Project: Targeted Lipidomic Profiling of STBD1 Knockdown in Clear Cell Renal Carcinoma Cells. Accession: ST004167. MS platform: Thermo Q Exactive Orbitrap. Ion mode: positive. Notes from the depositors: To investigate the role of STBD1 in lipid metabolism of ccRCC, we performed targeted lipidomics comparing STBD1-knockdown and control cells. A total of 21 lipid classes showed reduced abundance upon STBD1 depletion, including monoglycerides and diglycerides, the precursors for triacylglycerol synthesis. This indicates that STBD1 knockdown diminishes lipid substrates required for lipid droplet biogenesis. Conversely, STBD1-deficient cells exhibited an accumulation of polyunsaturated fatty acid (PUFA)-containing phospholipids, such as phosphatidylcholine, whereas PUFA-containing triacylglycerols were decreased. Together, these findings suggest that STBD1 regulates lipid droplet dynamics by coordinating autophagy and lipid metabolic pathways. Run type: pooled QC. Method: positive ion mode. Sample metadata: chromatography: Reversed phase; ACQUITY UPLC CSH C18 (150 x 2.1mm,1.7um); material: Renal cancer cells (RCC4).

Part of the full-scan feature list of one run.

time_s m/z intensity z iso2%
658 1536.0980 5.1e5 1 47
658 794.5674 4.0e5 1 -
658 824.6535 3.9e5 1 -
658 847.6907 3.2e5 1 -
658 1558.0779 2.5e5 1 48
658 614.5488 2.4e5 1 -
658 1540.1294 2.0e5 - -
658 369.3516 1.9e5 - -
658 858.5218 1.8e5 1 -
658 574.5567 1.7e5 - -
658 958.7192 1.4e5 - -
658 732.0216 1.3e5 - -
658 665.5102 1.3e5 - -
658 631.5655 1.3e5 - -
658 994.7179 9.3e4 - -
658 632.5694 9.2e4 - -
658 665.5353 8.8e4 - -
658 1562.1111 8.6e4 1 -
658 852.5045 7.6e4 - -
658 681.4845 6.6e4 - -
658 283.1903 5.8e4 - -
658 640.5652 5.7e4 - -
658 806.5683 4.8e4 - -
658 437.4345 4.6e4 - -
658 241.2160 4.2e4 - -
658 488.3012 4.0e4 - -
659 761.6543 4.3e5 1 -
659 980.7018 3.9e5 1 -
659 862.6308 2.7e5 1 -
659 632.6346 1.9e5 1 -
659 794.6868 1.5e5 - -
659 738.5416 1.4e5 - -
659 783.6360 1.3e5 - -
659 535.5930 1.1e5 - -
659 684.5784 1.1e5 1 -
659 806.6057 1.0e5 - -
659 563.4425 9.5e4 - -
659 763.7777 6.8e4 - -
661 1287.8299 6.9e5 1 34
661 612.5932 5.7e5 1 -
661 808.6672 4.1e5 1 -
661 812.7015 1.9e5 - -
661 790.6566 1.7e5 1 -
661 1247.8377 1.5e5 1 -
661 1310.8142 9.1e4 - -
661 628.6035 6.5e4 - -
662 698.2195 1.7e5 - -
662 739.5712 1.6e5 - -
662 561.6092 8.5e4 - -
662 647.5019 7.1e4 - -
662 926.5100 6.2e4 - -
662 848.4933 5.8e4 - -
664 641.5124 3.6e5 - -
664 1146.3280 2.7e5 1 110
664 623.6450 2.0e5 1 -
664 662.6932 1.9e5 1 -
664 577.4811 1.4e5 - -
664 821.6539 1.1e5 1 -
664 673.5171 7.1e4 - -
664 733.7280 6.6e4 1 -
665 799.6707 3.0e5 1 14
665 813.6854 1.3e5 - -
665 816.5506 8.9e4 - -
665 665.4609 7.0e4 - -
665 570.5483 5.6e4 - -
665 473.2653 3.7e4 - -
667 626.5147 6.1e5 1 9
667 609.5348 4.4e5 - -
667 1198.0928 4.0e5 1 -
667 599.4921 2.0e5 2 -
667 605.5856 1.7e5 1 -
667 678.5280 1.5e5 1 -
667 1197.7979 1.0e5 1 -
667 299.2582 6.9e4 - -
667 662.5730 6.0e4 - -
667 698.5931 5.9e4 1 -
667 1175.8162 5.1e4 - -
667 346.3334 4.1e4 - -
669 603.4970 2.7e5 1 -
669 667.5281 2.1e5 1 -
669 848.6545 1.8e5 1 -
669 740.5574 4.5e4 - -
670 798.6003 1.8e5 1 -
670 689.5334 1.0e5 - -
670 773.6554 6.6e4 - -
670 814.6862 6.1e4 - -
672 568.5673 8.7e5 1 7
672 565.5676 2.4e5 1 -
672 806.8198 2.1e5 1 17
672 685.4363 1.2e5 - -
672 587.5494 1.2e5 1 -
672 666.6406 1.1e5 - -
672 933.6921 1.1e5 - -
672 666.6878 1.0e5 - -
672 804.5907 8.8e4 1 -
672 661.6141 7.5e4 1 -
672 773.7612 5.5e4 - -
672 722.5297 5.1e4 - -
672 350.2667 4.5e4 - -
672 824.5577 4.5e4 - -
